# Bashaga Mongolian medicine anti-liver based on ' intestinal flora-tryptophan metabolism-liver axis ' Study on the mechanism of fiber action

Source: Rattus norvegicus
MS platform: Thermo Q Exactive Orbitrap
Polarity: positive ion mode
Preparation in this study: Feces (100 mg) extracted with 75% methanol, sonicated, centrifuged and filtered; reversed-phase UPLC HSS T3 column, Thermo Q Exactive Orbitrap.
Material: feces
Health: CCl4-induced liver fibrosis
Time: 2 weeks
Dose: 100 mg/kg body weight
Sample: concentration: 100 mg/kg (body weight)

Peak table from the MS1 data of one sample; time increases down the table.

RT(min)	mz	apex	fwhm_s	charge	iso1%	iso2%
1.79	200.0917	2.6e5	17	-	-	-
1.79	231.0976	2.6e5	21	-	-	-
1.79	276.1552	2.6e5	17	-	-	-
1.79	272.1715	2.5e5	11	-	-	-
1.79	243.1338	2.5e5	17	-	-	-
1.79	218.1135	2.4e5	19	-	-	-
1.79	170.0924	2.4e5	11	-	-	-
1.79	174.0873	2.2e5	26	-	-	-
1.79	291.1185	2.1e5	11	-	-	-
1.79	156.0654	2.1e5	23	-	-	-
1.79	278.1234	2.0e5	17	-	-	-
1.79	309.0265	2.0e5	9	-	-	-
1.79	259.1289	1.7e5	28	-	-	-
1.83	160.1331	4.8e5	13	-	-	-
1.83	308.1268	4.1e5	11	-	-	-
1.83	148.1233	3.0e5	11	-	-	-
1.83	229.1183	2.9e5	9	-	-	-
1.83	126.0915	2.7e5	15	-	-	-
1.83	306.1544	2.5e5	11	-	-	-
1.83	287.2439	2.3e5	15	-	-	-
1.83	242.1133	2.0e5	28	-	-	-
1.83	116.1073	1.8e5	15	-	-	-
1.87	115.9642	3.2e5	11	-	-	-
1.87	146.1539	3.1e5	10	-	-	-
1.87	217.0683	2.4e5	25	-	-	-
1.87	182.0290	2.2e5	12	-	-	-
1.87	159.1129	2.1e5	27	-	-	-
1.90	159.0131	2.2e5	12	-	-	-
1.94	173.9848	2.2e6	17	-	-	-
1.94	127.9795	1.4e6	17	-	-	-
1.94	145.9899	6.8e5	17	-	-	-
1.94	104.9637	6.6e5	17	-	-	-
1.94	162.9925	2.6e5	17	-	-	-
1.94	141.9512	2.0e5	38	-	-	-
1.97	172.9771	1.7e6	25	1	6	-
1.97	149.9609	5.5e5	19	-	-	-
1.97	144.9822	5.0e5	27	-	-	-
1.97	183.9888	4.3e5	35	-	-	-
1.97	150.9689	3.1e5	19	-	-	-
1.97	126.9557	2.8e5	29	-	-	-
1.97	168.9825	2.5e5	15	-	-	-
1.97	114.9717	2.5e5	31	-	-	-
1.97	147.9519	2.4e5	56	-	-	-
1.97	159.9756	2.3e5	33	-	-	-
1.97	144.9974	2.1e5	20	-	-	-
1.97	190.9875	1.8e5	15	-	-	-
1.97	122.9742	1.7e5	8	-	-	-
2.00	176.9593	1.1e6	39	-	-	-
2.00	141.9527	6.8e5	21	-	-	-
2.00	143.9627	4.0e5	54	-	-	-
2.04	156.9826	2.0e5	31	-	-	-
2.04	130.9818	1.8e5	29	-	-	-
2.14	142.9591	2.2e6	52	-	-	-
2.14	145.9544	1.4e6	24	-	-	-
2.14	184.9856	1.3e6	56	-	-	-
2.14	131.9298	1.1e6	56	-	-	-
2.14	142.9668	1.1e6	73	-	-	-
2.14	305.8992	9.5e5	24	-	-	-
2.14	160.9695	9.3e5	39	-	-	-
2.14	182.9619	9.0e5	58	-	-	-
2.14	158.9488	8.2e5	29	-	-	-
2.14	125.9643	7.8e5	62	-	-	-
2.14	154.9669	7.2e5	56	1	12	20
2.14	114.9673	6.9e5	33	-	-	-
2.14	158.9722	6.3e5	39	-	-	-
2.14	177.9797	5.1e5	44	-	-	-
2.14	117.9800	4.7e5	24	-	-	-
2.14	229.9746	4.4e5	16	-	-	-
2.14	295.8705	3.1e5	30	-	-	-
2.14	187.9640	2.9e5	39	-	-	-
2.14	281.8754	2.9e5	18	-	-	-
2.14	193.9300	2.9e5	39	-	-	-
2.14	172.9564	2.9e5	52	-	-	-
2.14	254.8883	2.8e5	24	-	-	-
2.14	242.8916	2.6e5	35	-	-	-
2.14	160.9642	2.5e5	60	-	-	-
2.14	201.8646	2.5e5	29	-	-	-
2.14	108.9586	2.4e5	39	-	-	-
2.14	277.8598	2.3e5	24	-	-	-
2.14	167.9666	2.3e5	22	-	-	-
2.14	303.8835	2.3e5	29	-	-	-
2.14	167.4626	2.2e5	14	-	-	-
2.14	121.9664	2.0e5	24	-	-	-
2.14	244.8667	1.9e5	21	-	-	-
2.14	177.9564	1.9e5	37	-	-	-
2.14	225.8854	1.8e5	22	-	-	-
2.14	202.8733	1.7e5	35	-	-	-
2.14	263.8757	1.7e5	18	-	-	-
2.17	118.9429	2.2e6	35	-	-	-
2.17	148.9770	2.1e6	51	-	-	-
2.17	287.8886	2.0e6	12	-	-	-
2.17	246.8621	1.9e6	14	-	-	-
2.17	276.8965	1.8e6	22	-	-	-
2.17	140.9617	1.7e6	31	1	8	22
2.17	241.8837	1.4e6	10	-	-	-
2.17	163.9649	1.4e6	33	-	-	-
2.17	126.9721	1.2e6	60	-	-	-
2.17	259.8941	1.2e6	14	-	-	-
2.17	282.8832	1.1e6	24	-	-	-
2.17	162.9688	1.0e6	27	-	-	-
